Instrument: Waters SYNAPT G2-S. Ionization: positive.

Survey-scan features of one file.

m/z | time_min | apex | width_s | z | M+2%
493.239 | 6.92 | 6.4e2 | 32 | - | -
189.164 | 7.00 | 2.0e3 | 44 | - | -
483.219 | 7.00 | 2.0e3 | 50 | - | -
485.234 | 7.00 | 2.0e3 | 25 | - | -
291.157 | 7.00 | 1.3e3 | 54 | - | -
267.169 | 7.00 | 6.7e2 | 28 | - | -
335.221 | 7.00 | 5.6e2 | 33 | - | -
192.923 | 7.00 | 4.3e2 | 20 | - | -
251.164 | 7.06 | 2.0e3 | 28 | - | -
232.997 | 7.06 | 1.8e3 | 40 | - | -
233.154 | 7.06 | 1.5e3 | 40 | - | -
479.223 | 7.06 | 1.4e3 | 28 | - | -
523.250 | 7.06 | 1.3e3 | 33 | - | -
215.179 | 7.06 | 1.1e3 | 49 | - | -
213.163 | 7.06 | 1.1e3 | 29 | - | -
141.019 | 7.06 | 1.0e3 | 28 | - | -
283.171 | 7.14 | 1.5e3 | 20 | - | -
331.189 | 7.14 | 1.2e3 | 52 | - | -
325.164 | 7.14 | 1.1e3 | 15 | - | -
163.148 | 7.14 | 8.2e2 | 40 | - | -
175.148 | 7.20 | 1.8e3 | 45 | - | -
203.180 | 7.20 | 1.7e3 | 33 | - | -
377.229 | 7.20 | 1.0e3 | 49 | - | -
515.227 | 7.20 | 8.9e2 | 33 | - | -
467.225 | 7.20 | 8.0e2 | 32 | - | -
469.204 | 7.20 | 7.6e2 | 12 | - | -
201.956 | 7.20 | 4.1e2 | 68 | - | -
471.258 | 7.20 | 3.9e2 | 28 | - | -
308.207 | 7.26 | 8.3e2 | 33 | - | -
375.178 | 7.26 | 4.3e2 | 20 | - | -
310.273 | 7.34 | 2.2e3 | 13 | - | -
279.232 | 7.34 | 1.4e3 | 25 | - | -
383.168 | 7.34 | 1.2e3 | 16 | - | -
125.987 | 7.34 | 7.7e2 | 32 | - | -
343.188 | 7.34 | 3.3e2 | 53 | - | -
303.157 | 7.34 | 2.9e2 | 32 | - | -
271.188 | 7.39 | 2.2e3 | 12 | - | -
419.203 | 7.39 | 8.5e2 | 21 | - | -
383.203 | 7.39 | 7.6e2 | 28 | - | -
489.250 | 7.39 | 4.1e2 | 16 | - | -
293.211 | 7.39 | 3.7e2 | 16 | - | -
495.253 | 7.47 | 5.7e2 | 23 | - | -
429.244 | 7.47 | 4.0e2 | 36 | - | -
140.997 | 7.47 | 3.9e2 | 40 | - | -
464.281 | 7.47 | 3.9e2 | 16 | - | -
141.959 | 7.47 | 3.4e2 | 61 | - | -
257.133 | 7.47 | 2.0e2 | 53 | - | -
141.073 | 7.47 | 1.9e2 | 25 | - | -
405.225 | 7.53 | 1.5e3 | 16 | - | -
375.218 | 7.53 | 4.1e2 | 28 | - | -
235.132 | 7.53 | 3.6e2 | 28 | - | -
275.161 | 7.53 | 3.1e2 | 36 | - | -
193.132 | 7.53 | 2.4e2 | 28 | - | -
449.250 | 7.61 | 2.3e3 | 15 | 1 | -
493.276 | 7.61 | 2.1e3 | 20 | - | -
323.183 | 7.61 | 1.1e3 | 31 | - | -
221.152 | 7.61 | 5.7e2 | 40 | - | -
429.317 | 7.61 | 4.2e2 | 20 | - | -
505.274 | 7.61 | 2.7e2 | 32 | - | -
347.218 | 7.61 | 2.6e2 | 36 | - | -
134.070 | 7.61 | 2.3e2 | 36 | - | -
319.184 | 7.61 | 2.2e2 | 25 | - | -
125.071 | 7.61 | 2.1e2 | 72 | - | -
262.114 | 7.61 | 2.0e2 | 16 | - | -
251.126 | 7.67 | 2.2e3 | 36 | - | -
392.278 | 7.67 | 1.4e3 | 20 | - | -
329.172 | 7.67 | 1.3e3 | 25 | - | -
243.886 | 7.67 | 1.9e2 | 33 | - | -
371.162 | 7.73 | 6.9e2 | 40 | - | -
317.136 | 7.73 | 6.4e2 | 25 | - | -
277.178 | 7.73 | 5.9e2 | 45 | - | -
204.139 | 7.73 | 4.4e2 | 36 | - | -
288.921 | 7.73 | 2.7e2 | 40 | - | -
357.201 | 7.73 | 2.0e2 | 36 | - | -
110.009 | 7.73 | 1.8e2 | 28 | - | -
293.173 | 7.80 | 7.2e2 | 31 | - | -
575.282 | 7.80 | 4.3e2 | 12 | - | -
315.177 | 7.80 | 2.4e2 | 35 | - | -
228.268 | 7.86 | 1.0e3 | 20 | - | -
367.208 | 7.86 | 3.6e2 | 23 | - | -
277.175 | 7.86 | 3.4e2 | 28 | - | -
142.985 | 7.86 | 3.1e2 | 28 | - | -
104.954 | 7.86 | 2.5e2 | 51 | - | -
130.066 | 7.86 | 2.2e2 | 33 | - | -
220.935 | 7.86 | 1.7e2 | 31 | - | -
329.209 | 7.94 | 1.7e3 | 16 | - | -
117.960 | 7.94 | 1.1e3 | 134 | - | -
259.167 | 7.94 | 5.6e2 | 36 | - | -
619.307 | 7.94 | 3.9e2 | 16 | - | -
333.204 | 7.94 | 3.9e2 | 48 | - | -
337.198 | 7.94 | 3.7e2 | 56 | - | -
329.230 | 8.00 | 1.8e3 | 16 | - | -
345.204 | 8.00 | 8.0e2 | 28 | - | -
235.167 | 8.00 | 5.5e2 | 28 | - | -
245.153 | 8.00 | 5.2e2 | 16 | - | -
108.069 | 8.00 | 3.2e2 | 72 | - | -
302.078 | 8.00 | 3.1e2 | 56 | - | -
116.973 | 8.00 | 2.9e2 | 52 | - | -
195.120 | 8.00 | 1.8e2 | 23 | - | -
166.097 | 8.00 | 1.3e2 | 40 | - | -
253.142 | 8.08 | 9.3e2 | 23 | - | -
102.955 | 8.08 | 5.5e2 | 109 | - | -
136.113 | 8.08 | 1.9e2 | 36 | - | -
115.964 | 8.13 | 2.0e3 | 278 | - | -
351.213 | 8.13 | 7.1e2 | 20 | - | -
105.954 | 8.13 | 2.7e2 | 79 | - | -
140.961 | 8.13 | 2.4e2 | 36 | - | -
215.086 | 8.13 | 2.2e2 | 23 | - | -
367.244 | 8.19 | 1.1e3 | 15 | - | -
311.128 | 8.19 | 3.5e2 | 56 | - | -
265.176 | 8.19 | 3.4e2 | 28 | - | -
249.183 | 8.27 | 1.1e3 | 36 | - | -
436.346 | 8.27 | 1.0e3 | 23 | - | -
325.198 | 8.27 | 7.0e2 | 25 | - | -
351.215 | 8.27 | 5.9e2 | 40 | - | -
213.112 | 8.27 | 4.0e2 | 56 | - | -
245.100 | 8.27 | 2.8e2 | 51 | - | -
133.930 | 8.27 | 1.9e2 | 36 | - | -
268.300 | 8.27 | 1.8e2 | 28 | - | -
402.357 | 8.33 | 2.2e3 | 12 | - | -
286.311 | 8.33 | 2.0e3 | 16 | - | -
271.187 | 8.33 | 1.0e3 | 20 | - | -
441.296 | 8.33 | 3.8e2 | 48 | - | -
125.090 | 8.33 | 2.2e2 | 33 | - | -
385.178 | 8.41 | 1.7e3 | 36 | 1 | -
321.203 | 8.41 | 8.4e2 | 21 | - | -
284.332 | 8.41 | 5.3e2 | 16 | - | -
746.934 | 8.41 | 4.9e2 | 16 | - | -
315.191 | 8.41 | 3.9e2 | 23 | - | -
658.380 | 8.41 | 3.8e2 | 16 | - | -
401.153 | 8.41 | 3.6e2 | 73 | - | -
148.112 | 8.41 | 2.7e2 | 64 | - | -
109.076 | 8.41 | 2.2e2 | 23 | - | -
279.232 | 8.41 | 1.6e2 | 31 | - | -
326.378 | 8.46 | 2.2e3 | 12 | - | -
141.984 | 8.46 | 2.1e3 | 161 | - | -
124.965 | 8.46 | 1.5e3 | 93 | - | -
243.136 | 8.46 | 6.7e2 | 23 | - | -
126.960 | 8.46 | 6.6e2 | 73 | - | -
133.975 | 8.46 | 3.0e2 | 76 | - | -
319.224 | 8.46 | 2.9e2 | 28 | - | -
157.083 | 8.46 | 1.7e2 | 25 | - | -
263.197 | 8.54 | 1.2e3 | 16 | - | -
138.981 | 8.54 | 2.5e2 | 31 | - | -
335.120 | 8.54 | 2.1e2 | 25 | - | -
224.028 | 8.54 | 1.8e2 | 28 | - | -
353.174 | 8.60 | 9.5e2 | 25 | - | -
100.510 | 8.60 | 7.9e2 | 56 | - | -
143.959 | 8.60 | 4.6e2 | 137 | - | -
269.208 | 8.66 | 9.1e2 | 20 | - | -
293.209 | 8.66 | 7.0e2 | 61 | - | -
165.991 | 8.66 | 4.8e2 | 116 | - | -
132.056 | 8.66 | 3.6e2 | 57 | - | -
313.235 | 8.74 | 1.9e3 | 20 | - | -
625.365 | 8.74 | 1.8e3 | 12 | - | -
149.024 | 8.74 | 1.7e3 | 13 | - | -
271.154 | 8.74 | 1.6e3 | 17 | - | -
279.193 | 8.74 | 1.2e3 | 24 | - | -
473.308 | 8.74 | 7.6e2 | 25 | - | -
133.086 | 8.74 | 5.3e2 | 48 | - | -
357.262 | 8.74 | 4.7e2 | 24 | - | -
218.110 | 8.74 | 3.0e2 | 51 | - | -
277.214 | 8.80 | 1.9e3 | 25 | - | -
317.116 | 8.80 | 1.3e3 | 33 | - | -
383.183 | 8.80 | 7.6e2 | 25 | - | -
174.090 | 8.80 | 5.1e2 | 144 | - | -
195.087 | 8.80 | 4.9e2 | 108 | - | -
140.994 | 8.80 | 4.5e2 | 40 | - | -
669.380 | 8.88 | 1.6e3 | 12 | - | -
181.072 | 8.88 | 4.7e2 | 126 | - | -
349.235 | 8.93 | 5.9e2 | 41 | - | -
321.239 | 9.01 | 1.6e3 | 24 | - | -
226.158 | 9.01 | 9.2e2 | 32 | - | -
311.126 | 9.01 | 4.8e2 | 48 | - | -
291.229 | 9.07 | 1.9e3 | 20 | - | -
319.225 | 9.07 | 5.5e2 | 60 | - | -
550.429 | 9.13 | 1.4e3 | 24 | 1 | -
363.250 | 9.13 | 1.3e3 | 20 | - | -
343.222 | 9.13 | 6.0e2 | 48 | - | -
133.064 | 9.21 | 1.5e3 | 161 | - | -
310.203 | 9.21 | 5.4e2 | 57 | - | -
415.187 | 9.21 | 4.4e2 | 20 | - | -
315.229 | 9.21 | 3.9e2 | 20 | - | -
398.238 | 9.21 | 3.2e2 | 24 | - | -
381.257 | 9.21 | 2.0e2 | 24 | - | -
399.214 | 9.27 | 1.1e3 | 37 | - | -
307.223 | 9.27 | 5.0e2 | 44 | - | -
487.359 | 9.35 | 2.2e3 | 28 | - | -
374.303 | 9.35 | 1.5e3 | 17 | - | -
677.481 | 9.35 | 1.5e3 | 17 | - | -
305.245 | 9.35 | 1.4e3 | 21 | 1 | -
605.420 | 9.35 | 8.7e2 | 24 | - | -
136.049 | 9.35 | 4.0e2 | 57 | - | -
533.219 | 9.35 | 3.8e2 | 89 | - | -
491.295 | 9.41 | 2.3e3 | 20 | - | -
557.092 | 9.41 | 1.7e3 | 20 | 1 | 30
457.273 | 9.41 | 5.6e2 | 44 | - | -
377.263 | 9.41 | 5.2e2 | 33 | - | -
622.466 | 9.41 | 5.2e2 | 33 | - | -
365.103 | 9.41 | 4.0e2 | 40 | - | -
338.341 | 9.41 | 3.4e2 | 48 | - | -
274.170 | 9.41 | 3.1e2 | 28 | - | -
371.162 | 9.41 | 2.7e2 | 33 | - | -
190.133 | 9.41 | 2.6e2 | 68 | - | -
329.156 | 9.41 | 2.3e2 | 53 | - | -
319.261 | 9.49 | 9.2e2 | 20 | - | -
114.067 | 9.49 | 9.0e2 | 120 | - | -
467.297 | 9.49 | 8.4e2 | 32 | - | -
152.022 | 9.49 | 5.3e2 | 106 | - | -
398.242 | 9.49 | 4.8e2 | 110 | - | -
164.930 | 9.49 | 3.9e2 | 41 | - | -
104.071 | 9.49 | 3.9e2 | 141 | - | -
336.125 | 9.49 | 3.4e2 | 37 | - | -
577.244 | 9.49 | 3.0e2 | 45 | - | -
531.384 | 9.55 | 1.4e3 | 28 | - | -
216.837 | 9.55 | 1.1e3 | 72 | - | -
427.245 | 9.55 | 1.0e3 | 20 | - | -
236.168 | 9.55 | 9.0e2 | 73 | - | -
162.102 | 9.55 | 6.6e2 | 64 | - | -
559.379 | 9.55 | 6.0e2 | 20 | - | -
258.822 | 9.55 | 5.9e2 | 53 | - | -
664.515 | 9.55 | 5.5e2 | 28 | - | -
242.848 | 9.55 | 4.8e2 | 65 | - | -
333.335 | 9.55 | 3.8e2 | 93 | - | -
308.208 | 9.55 | 3.3e2 | 48 | - | -
194.129 | 9.55 | 3.2e2 | 28 | - | -
377.207 | 9.55 | 3.0e2 | 25 | - | -
575.410 | 9.60 | 1.8e3 | 37 | - | -
595.343 | 9.60 | 1.2e3 | 15 | - | -
339.250 | 9.60 | 1.2e3 | 28 | - | -
252.876 | 9.60 | 9.2e2 | 90 | - | -
353.208 | 9.60 | 8.3e2 | 24 | - | -
707.487 | 9.60 | 6.9e2 | 40 | - | -
239.089 | 9.60 | 6.4e2 | 146 | - | -
136.112 | 9.60 | 5.0e2 | 52 | - | -
402.357 | 9.60 | 4.6e2 | 148 | - | -
377.121 | 9.60 | 4.1e2 | 32 | - | -
407.279 | 9.60 | 4.1e2 | 20 | - | -
251.125 | 9.60 | 3.9e2 | 101 | - | -
472.810 | 9.60 | 3.8e2 | 85 | - | -
489.191 | 9.60 | 3.4e2 | 45 | - | -
346.788 | 9.60 | 2.8e2 | 37 | - | -
200.863 | 9.68 | 1.9e3 | 80 | - | -
261.110 | 9.68 | 1.5e3 | 265 | 1 | -
371.254 | 9.68 | 1.3e3 | 20 | - | -
187.126 | 9.68 | 1.2e3 | 261 | - | -
343.131 | 9.68 | 1.1e3 | 45 | - | -
425.286 | 9.68 | 1.1e3 | 13 | - | -
268.850 | 9.68 | 8.8e2 | 72 | - | -
329.228 | 9.68 | 6.4e2 | 78 | - | -
335.256 | 9.68 | 5.0e2 | 40 | - | -
515.354 | 9.68 | 4.7e2 | 20 | - | -
381.261 | 9.68 | 4.5e2 | 32 | - | -
157.084 | 9.68 | 4.4e2 | 281 | - | -
352.805 | 9.68 | 4.3e2 | 37 | - | -
462.856 | 9.68 | 4.3e2 | 53 | - | -
143.959 | 9.68 | 3.3e2 | 76 | - | -
162.113 | 9.68 | 3.1e2 | 65 | - | -
155.154 | 9.68 | 2.9e2 | 28 | - | -
160.097 | 9.68 | 2.7e2 | 32 | - | -
471.330 | 9.74 | 8.1e2 | 12 | - | -
138.055 | 9.74 | 7.9e2 | 68 | - | -
336.837 | 9.74 | 7.7e2 | 88 | - | -
351.156 | 9.74 | 5.1e2 | 24 | - | -
241.178 | 9.74 | 3.7e2 | 45 | - | -
373.217 | 9.74 | 3.3e2 | 48 | - | -
327.100 | 9.82 | 2.0e3 | 20 | - | -
668.615 | 9.82 | 1.8e3 | 25 | - | -
383.277 | 9.82 | 1.4e3 | 33 | - | -
441.318 | 9.82 | 1.0e3 | 36 | - | -
166.084 | 9.82 | 9.4e2 | 141 | - | -
427.303 | 9.82 | 8.0e2 | 44 | - | -
343.074 | 9.82 | 7.8e2 | 17 | - | -
379.113 | 9.82 | 6.8e2 | 17 | - | -
136.022 | 9.82 | 5.8e2 | 169 | - | -
447.101 | 9.82 | 5.3e2 | 25 | - | -
302.079 | 9.82 | 4.9e2 | 76 | - | -
148.114 | 9.82 | 4.6e2 | 25 | - | -
195.124 | 9.82 | 3.9e2 | 48 | - | -
114.092 | 9.82 | 3.5e2 | 182 | - | -
335.221 | 9.82 | 3.0e2 | 36 | - | -
556.859 | 9.82 | 2.6e2 | 20 | - | -
286.310 | 9.82 | 2.0e2 | 45 | - | -
250.179 | 9.88 | 1.6e3 | 28 | - | -
282.221 | 9.88 | 1.1e3 | 192 | - | -
132.077 | 9.88 | 5.5e2 | 57 | - | -
354.285 | 9.88 | 4.9e2 | 78 | - | -
317.137 | 9.88 | 4.8e2 | 57 | - | -
540.798 | 9.88 | 4.8e2 | 80 | - | -
621.274 | 9.88 | 4.0e2 | 36 | - | -
380.901 | 9.88 | 3.5e2 | 99 | - | -
313.124 | 9.88 | 3.3e2 | 20 | - | -
504.845 | 9.88 | 3.1e2 | 28 | - | -
388.850 | 9.88 | 3.1e2 | 33 | - | -
259.151 | 9.88 | 3.0e2 | 104 | - | -
100.076 | 9.88 | 2.9e2 | 33 | - | -
224.029 | 9.96 | 8.6e2 | 106 | - | -
220.112 | 9.96 | 7.4e2 | 153 | - | -
304.300 | 9.96 | 6.2e2 | 144 | - | -
152.118 | 9.96 | 6.0e2 | 40 | - | -
305.156 | 9.96 | 5.1e2 | 212 | - | -
608.785 | 9.96 | 4.3e2 | 76 | - | -
303.103 | 9.96 | 4.1e2 | 52 | - | -
144.928 | 9.96 | 2.6e2 | 36 | - | -
685.200 | 9.96 | 2.4e2 | 43 | - | -
191.029 | 9.96 | 2.3e2 | 36 | - | -
579.259 | 9.96 | 2.1e2 | 25 | - | -
171.149 | 10.02 | 1.9e3 | 273 | - | -
199.181 | 10.02 | 1.2e3 | 236 | - | -
130.065 | 10.02 | 5.9e2 | 180 | - | -
259.115 | 10.02 | 4.5e2 | 72 | - | -
185.889 | 10.02 | 4.4e2 | 80 | - | -
218.920 | 10.02 | 3.7e2 | 84 | - | -
637.393 | 10.02 | 3.5e2 | 40 | - | -
362.149 | 10.02 | 2.7e2 | 53 | - | -
192.112 | 10.02 | 2.2e2 | 15 | - | -
213.146 | 10.08 | 1.1e3 | 165 | - | -
243.120 | 10.08 | 1.1e3 | 253 | - | -
271.152 | 10.08 | 1.0e3 | 245 | - | -
182.058 | 10.08 | 4.6e2 | 164 | - | -
339.157 | 10.08 | 4.6e2 | 88 | - | -
229.105 | 10.08 | 4.5e2 | 84 | - | -
257.099 | 10.08 | 3.7e2 | 32 | - | -
272.154 | 10.08 | 3.3e2 | 41 | - | -
329.208 | 10.08 | 2.9e2 | 28 | - | -
181.109 | 10.08 | 2.8e2 | 35 | - | -
405.172 | 10.15 | 8.2e2 | 84 | - | -
234.895 | 10.15 | 4.9e2 | 96 | - | -
221.115 | 10.15 | 3.7e2 | 53 | - | -
153.102 | 10.15 | 3.6e2 | 236 | - | -
443.183 | 10.15 | 3.5e2 | 32 | - | -
232.170 | 10.15 | 3.1e2 | 25 | - | -
166.135 | 10.15 | 3.0e2 | 33 | - | -
284.295 | 10.21 | 2.2e3 | 16 | - | -
339.288 | 10.21 | 8.6e2 | 25 | - | -
128.954 | 10.21 | 3.8e2 | 172 | - | -
178.159 | 10.21 | 3.4e2 | 61 | - | -
383.312 | 10.29 | 2.2e3 | 13 | - | -
559.417 | 10.29 | 1.7e3 | 20 | - | -
495.841 | 10.29 | 1.5e3 | 16 | - | -
261.131 | 10.29 | 1.1e3 | 266 | 1 | -
331.209 | 10.29 | 8.3e2 | 240 | - | -
178.134 | 10.29 | 4.4e2 | 65 | - | -
153.115 | 10.29 | 4.1e2 | 45 | - | -
333.152 | 10.29 | 3.5e2 | 53 | - | -
421.149 | 10.29 | 3.3e2 | 72 | - | -
172.153 | 10.29 | 3.3e2 | 77 | - | -
284.333 | 10.29 | 3.0e2 | 32 | - | -
138.091 | 10.29 | 2.8e2 | 56 | - | -
456.839 | 10.29 | 2.8e2 | 101 | - | -
291.157 | 10.29 | 2.6e2 | 65 | - | -
327.380 | 10.29 | 2.0e2 | 41 | - | -
301.075 | 10.35 | 1.6e3 | 281 | - | -
320.863 | 10.35 | 7.4e2 | 80 | - | -
566.885 | 10.35 | 6.9e2 | 65 | - | -
427.210 | 10.35 | 5.8e2 | 20 | - | -
624.847 | 10.35 | 3.5e2 | 109 | - | -
734.817 | 10.35 | 2.9e2 | 28 | - | -
401.216 | 10.35 | 2.5e2 | 51 | - | -
817.664 | 10.35 | 2.4e2 | 28 | - | -
273.094 | 10.43 | 1.9e3 | 240 | - | -
271.188 | 10.43 | 9.8e2 | 245 | - | -
285.204 | 10.43 | 8.4e2 | 63 | - | -
139.098 | 10.43 | 6.6e2 | 99 | - | -
758.218 | 10.43 | 6.5e2 | 43 | - | -
187.096 | 10.43 | 6.5e2 | 33 | - | -
449.199 | 10.43 | 5.0e2 | 182 | - | -
179.118 | 10.43 | 4.9e2 | 104 | - | -
277.105 | 10.43 | 4.4e2 | 84 | - | -
489.192 | 10.43 | 4.4e2 | 45 | - | -
180.113 | 10.43 | 4.1e2 | 216 | - | -
166.109 | 10.43 | 3.6e2 | 117 | - | -
152.062 | 10.43 | 3.1e2 | 15 | - | -
779.142 | 10.49 | 6.8e2 | 12 | 1 | 80
760.215 | 10.49 | 3.7e2 | 28 | - | -
593.344 | 10.49 | 3.6e2 | 20 | - | -
495.307 | 10.49 | 3.5e2 | 48 | - | -
422.881 | 10.49 | 3.3e2 | 56 | - | -
289.069 | 10.49 | 2.7e2 | 35 | - | -
692.836 | 10.49 | 2.6e2 | 40 | - | -
577.246 | 10.49 | 2.6e2 | 88 | - | -
188.117 | 10.49 | 2.5e2 | 28 | - | -
582.860 | 10.54 | 9.1e2 | 81 | - | -
634.874 | 10.54 | 5.9e2 | 28 | - | -
201.110 | 10.54 | 5.2e2 | 132 | - | -
229.069 | 10.54 | 5.0e2 | 157 | - | -
175.123 | 10.54 | 3.1e2 | 48 | - | -
259.155 | 10.54 | 3.0e2 | 33 | - | -
163.123 | 10.54 | 3.0e2 | 45 | - | -
377.176 | 10.54 | 2.4e2 | 60 | - | -
465.171 | 10.54 | 2.3e2 | 36 | - | -
165.048 | 10.54 | 2.3e2 | 68 | - | -
231.253 | 10.54 | 2.2e2 | 25 | - | -
152.107 | 10.54 | 2.2e2 | 64 | - | -
292.074 | 10.54 | 2.1e2 | 33 | - | -
588.801 | 10.54 | 1.9e2 | 23 | - | -
394.872 | 10.62 | 1.2e3 | 56 | - | -
779.152 | 10.62 | 6.9e2 | 41 | 1 | 79
702.862 | 10.62 | 6.0e2 | 60 | - | -
272.155 | 10.62 | 4.1e2 | 20 | - | -
